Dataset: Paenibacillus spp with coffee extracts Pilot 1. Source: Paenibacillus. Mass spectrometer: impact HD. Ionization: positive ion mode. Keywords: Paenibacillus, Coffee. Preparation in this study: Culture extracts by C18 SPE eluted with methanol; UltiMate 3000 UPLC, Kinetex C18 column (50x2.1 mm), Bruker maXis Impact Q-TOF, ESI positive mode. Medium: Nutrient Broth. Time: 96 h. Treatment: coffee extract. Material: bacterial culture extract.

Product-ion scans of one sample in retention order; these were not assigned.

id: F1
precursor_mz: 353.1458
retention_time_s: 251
peaks:
- [70.0222, 7]
- [81.0296, 7]
- [84.0388, 14]
- [86.0572, 16]
- [95.0146, 10]
- [98.9393, 16]
- [100.0377, 7]
- [103.0166, 7]
- [110.0364, 29]
- [120.0475, 14]
- [123.0835, 13]
- [129.0691, 14]
- [130.0349, 6]
- [130.0669, 8]
- [138.9818, 6]
- [141.0722, 12]
- [159.0633, 9]
- [163.0100, 7]
- [167.0445, 6]
- [169.0726, 6]
- [190.0611, 7]
- [208.0914, 7]
- [227.0456, 7]
- [234.0943, 7]
- [237.1102, 10]
- [247.9188, 6]
- [271.0859, 6]
- [278.1942, 17]
- [294.0974, 6]
- [305.1178, 8]
- [309.1382, 7]
- [337.1325, 8]
- [351.1537, 8]
- [351.2020, 8]
- [351.2868, 6]
- [353.1448, 100]

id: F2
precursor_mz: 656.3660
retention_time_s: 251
peaks:
- [70.0222, 13]
- [80.9936, 5]
- [86.0570, 12]
- [120.0480, 6]
- [136.0491, 4]
- [155.0557, 5]
- [156.0759, 4]
- [183.1230, 10]
- [184.0849, 9]
- [195.0624, 7]
- [227.0816, 4]
- [229.1346, 100]
- [230.1384, 19]
- [249.1761, 6]
- [281.1331, 42]
- [282.1389, 7]
- [378.2286, 6]
- [653.3246, 5]
- [654.2908, 5]
- [654.3432, 5]

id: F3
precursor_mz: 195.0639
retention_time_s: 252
peaks:
- [83.0203, 8]
- [109.0040, 5]
- [110.0360, 25]
- [123.0098, 17]
- [138.0353, 100]
- [139.0380, 4]
- [195.0639, 27]

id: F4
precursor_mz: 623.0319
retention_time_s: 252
peaks:
- [269.9202, 5]
- [289.9280, 8]
- [331.9415, 11]
- [351.9499, 11]
- [352.9351, 4]
- [353.9456, 4]
- [393.9623, 23]
- [413.9692, 16]
- [415.9646, 15]
- [455.9821, 20]
- [457.9781, 6]
- [475.9885, 24]
- [477.9851, 39]
- [540.0038, 100]
- [541.0048, 9]
- [558.0135, 33]
- [623.0319, 77]

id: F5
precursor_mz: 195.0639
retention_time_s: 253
peaks:
- [83.0202, 7]
- [109.0040, 5]
- [110.0361, 29]
- [123.0099, 15]
- [138.0353, 100]
- [195.0641, 27]

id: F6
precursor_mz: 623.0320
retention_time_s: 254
peaks:
- [125.9591, 4]
- [287.9326, 5]
- [289.9283, 7]
- [290.9118, 5]
- [291.9234, 5]
- [329.9460, 5]
- [331.9416, 14]
- [333.9379, 4]
- [351.9484, 10]
- [353.9440, 6]
- [393.9628, 23]
- [413.9693, 16]
- [415.9646, 14]
- [455.9821, 21]
- [457.9772, 6]
- [475.9886, 23]
- [477.9846, 39]
- [540.0025, 100]
- [541.0059, 9]
- [558.0139, 34]
- [623.0314, 81]

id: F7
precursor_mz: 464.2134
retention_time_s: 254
peaks:
- [84.0408, 10]
- [109.0443, 4]
- [110.0352, 11]
- [115.0503, 5]
- [118.0308, 7]
- [119.0152, 5]
- [120.0474, 26]
- [123.0104, 6]
- [129.0708, 6]
- [136.0449, 28]
- [137.0486, 6]
- [146.0656, 5]
- [174.0630, 8]
- [183.0572, 5]
- [187.0618, 100]
- [188.0648, 15]
- [190.0603, 6]
- [193.1090, 33]
- [195.0654, 15]
- [197.0824, 5]
- [199.0583, 5]
- [221.1060, 23]
- [231.1009, 5]
- [238.1243, 5]
- [246.1252, 6]
- [255.1311, 21]
- [272.1207, 6]
- [279.1326, 8]
- [280.1151, 6]
- [283.1231, 6]
- [291.0888, 5]
- [307.1227, 6]
- [348.1152, 7]
- [439.2165, 10]
- [462.2495, 10]
- [464.2130, 23]

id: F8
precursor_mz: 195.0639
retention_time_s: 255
peaks:
- [83.0204, 8]
- [110.0360, 29]
- [123.0096, 16]
- [138.0352, 100]
- [195.0637, 23]

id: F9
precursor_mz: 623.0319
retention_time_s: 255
peaks:
- [125.9590, 5]
- [289.9285, 8]
- [290.9125, 4]
- [291.9236, 4]
- [311.9337, 4]
- [329.9442, 4]
- [331.9413, 13]
- [351.9482, 9]
- [353.9453, 6]
- [373.9545, 5]
- [393.9615, 27]
- [395.9574, 4]
- [413.9696, 15]
- [415.9649, 15]
- [455.9819, 19]
- [457.9770, 7]
- [475.9887, 22]
- [477.9848, 39]
- [540.0034, 100]
- [541.0062, 12]
- [558.0145, 38]
- [623.0309, 77]

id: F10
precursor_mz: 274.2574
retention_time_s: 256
peaks:
- [84.0412, 8]
- [88.0363, 14]
- [91.0166, 8]
- [98.9375, 7]
- [102.0527, 4]
- [105.0328, 6]
- [106.0500, 6]
- [110.0374, 5]
- [115.0209, 4]
- [117.0351, 10]
- [119.0531, 4]
- [120.0500, 5]
- [121.0297, 4]
- [129.0386, 7]
- [131.0175, 3]
- [147.0554, 3]
- [155.0545, 5]
- [156.0534, 5]
- [159.0875, 6]
- [163.0580, 4]
- [191.0614, 5]
- [200.1262, 3]
- [203.0670, 6]
- [205.0755, 5]
- [215.0372, 3]
- [218.0878, 12]
- [231.0928, 3]
- [233.1136, 6]
- [256.2432, 18]
- [257.2482, 4]
- [259.0718, 4]
- [274.2580, 100]

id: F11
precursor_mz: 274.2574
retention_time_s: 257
peaks:
- [70.0211, 7]
- [80.9931, 3]
- [84.0423, 4]
- [88.0358, 9]
- [91.0155, 8]
- [98.9383, 4]
- [103.0172, 4]
- [105.0325, 10]
- [106.0500, 9]
- [109.0374, 4]
- [110.0370, 4]
- [115.0209, 5]
- [116.9527, 6]
- [117.0352, 15]
- [120.0482, 4]
- [132.0496, 4]
- [154.0445, 4]
- [155.0553, 7]
- [175.0934, 4]
- [178.0534, 10]
- [179.0611, 9]
- [185.0568, 3]
- [188.0455, 4]
- [189.0203, 3]
- [190.0590, 3]
- [191.0616, 12]
- [195.0649, 6]
- [203.0647, 9]
- [204.0717, 4]
- [205.0783, 9]
- [218.0872, 9]
- [231.0609, 3]
- [233.1151, 7]
- [256.2490, 17]
- [274.2572, 100]

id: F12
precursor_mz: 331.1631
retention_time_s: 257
peaks:
- [93.0316, 5]
- [95.0235, 5]
- [103.0175, 8]
- [109.0003, 6]
- [110.0354, 16]
- [111.0582, 6]
- [115.0525, 5]
- [119.0394, 5]
- [120.0471, 22]
- [121.0519, 5]
- [125.0397, 7]
- [127.0067, 12]
- [129.0712, 5]
- [136.0819, 13]
- [137.0405, 12]
- [149.0343, 6]
- [151.0569, 7]
- [152.0660, 25]
- [154.1300, 6]
- [165.0724, 7]
- [176.0804, 7]
- [181.1076, 100]
- [182.1115, 17]
- [185.0743, 6]
- [187.0583, 5]
- [193.0652, 5]
- [195.0583, 5]
- [213.1072, 5]
- [219.0906, 6]
- [234.1270, 9]
- [275.0939, 6]
- [285.1776, 6]
- [329.0871, 5]
- [329.1742, 10]
